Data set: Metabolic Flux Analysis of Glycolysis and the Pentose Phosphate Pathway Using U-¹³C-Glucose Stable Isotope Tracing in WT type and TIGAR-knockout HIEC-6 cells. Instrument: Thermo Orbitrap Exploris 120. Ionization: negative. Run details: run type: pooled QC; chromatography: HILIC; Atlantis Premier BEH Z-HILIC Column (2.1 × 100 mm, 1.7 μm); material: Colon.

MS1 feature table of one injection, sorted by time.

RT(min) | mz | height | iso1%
3.16 | 359.015 | 6.6e4 | -
3.16 | 269.140 | 3.0e4 | -
3.16 | 371.921 | 3.0e4 | -
3.16 | 116.972 | 3.3e5 | -
3.16 | 112.986 | 1.8e5 | -
3.16 | 199.851 | 3.1e4 | -
3.16 | 674.917 | 2.9e4 | -
3.16 | 587.898 | 2.8e4 | -
3.17 | 146.966 | 4.1e5 | -
3.17 | 404.894 | 8.7e4 | -
3.17 | 393.963 | 3.3e5 | -
3.17 | 469.922 | 3.0e4 | -
3.17 | 533.925 | 3.0e4 | -
3.17 | 287.994 | 2.8e4 | -
3.18 | 392.965 | 1.7e5 | -
3.18 | 369.918 | 1.6e5 | -
3.18 | 118.918 | 9.4e4 | -
3.18 | 220.996 | 7.6e4 | -
3.18 | 566.837 | 4.0e4 | -
3.18 | 375.925 | 3.0e4 | -
3.18 | 117.929 | 3.1e5 | -
3.18 | 449.897 | 8.9e4 | -
3.18 | 196.904 | 3.1e4 | -
3.18 | 303.233 | 2.8e4 | -
3.19 | 475.966 | 7.1e4 | -
3.19 | 188.884 | 4.1e4 | -
3.19 | 116.972 | 3.2e5 | -
3.19 | 405.892 | 1.8e5 | -
3.19 | 492.941 | 3.0e4 | -
3.19 | 387.873 | 2.9e4 | -
3.20 | 118.970 | 1.3e5 | -
3.20 | 568.858 | 3.2e4 | -
3.20 | 371.941 | 2.9e4 | -
3.20 | 89.024 | 3.0e5 | -
3.20 | 192.987 | 5.0e4 | -
3.20 | 199.850 | 3.6e4 | -
3.20 | 512.933 | 3.1e4 | -
3.20 | 100.946 | 3.1e4 | -
3.20 | 547.877 | 2.8e4 | -
3.20 | 174.992 | 1.4e5 | -
3.20 | 202.026 | 9.9e4 | -
3.21 | 163.840 | 3.8e5 | -
3.21 | 218.958 | 3.5e5 | -
3.21 | 192.959 | 1.3e5 | -
3.21 | 219.956 | 6.2e4 | -
3.21 | 553.894 | 3.1e4 | -
3.21 | 114.920 | 2.7e4 | -
3.22 | 474.968 | 7.6e4 | -
3.22 | 75.009 | 4.8e4 | -
3.22 | 202.029 | 4.8e4 | -
3.22 | 645.847 | 4.0e4 | -
3.22 | 527.907 | 3.3e4 | -
3.22 | 127.015 | 2.9e4 | -
3.22 | 365.833 | 6.6e4 | -
3.23 | 187.885 | 3.1e5 | -
3.23 | 217.960 | 1.3e5 | -
3.23 | 387.891 | 1.0e5 | -
3.23 | 283.029 | 6.0e4 | -
3.23 | 540.797 | 3.2e4 | -
3.23 | 573.943 | 3.1e4 | -
3.23 | 146.966 | 4.3e5 | -
3.23 | 469.884 | 7.9e4 | -
3.23 | 377.985 | 6.2e4 | -
3.23 | 591.916 | 4.5e4 | -
3.23 | 487.895 | 3.8e4 | -
3.23 | 648.840 | 2.9e4 | -
3.24 | 412.933 | 2.1e5 | -
3.24 | 120.032 | 1.6e5 | -
3.24 | 647.842 | 4.2e4 | -
3.24 | 116.972 | 3.4e5 | -
3.24 | 374.992 | 1.1e5 | -
3.24 | 164.839 | 3.2e4 | -
3.24 | 375.925 | 3.2e4 | -
3.25 | 213.926 | 2.1e5 | -
3.25 | 370.923 | 1.6e5 | -
3.25 | 160.936 | 1.4e5 | -
3.25 | 297.244 | 3.2e4 | -
3.25 | 242.966 | 3.2e4 | -
3.25 | 159.945 | 2.9e4 | -
3.25 | 136.892 | 4.4e5 | -
3.25 | 413.931 | 1.1e5 | -
3.25 | 387.881 | 8.7e4 | -
3.25 | 569.925 | 5.1e4 | -
3.25 | 333.951 | 3.4e4 | -
3.25 | 117.929 | 3.1e5 | -
3.25 | 159.939 | 1.8e5 | -
3.25 | 570.923 | 4.0e4 | 56
3.25 | 394.967 | 3.4e4 | -
3.25 | 176.981 | 3.1e4 | -
3.25 | 664.820 | 2.7e4 | -
3.26 | 414.956 | 3.8e4 | -
3.26 | 239.946 | 3.6e4 | -
3.26 | 164.839 | 2.8e4 | -
3.26 | 237.971 | 7.7e4 | -
3.26 | 628.871 | 4.3e4 | -
3.27 | 218.006 | 2.3e5 | -
3.27 | 161.046 | 3.3e4 | -
3.27 | 567.871 | 3.0e4 | -
3.27 | 370.916 | 3.0e4 | -
3.27 | 114.920 | 2.9e4 | -
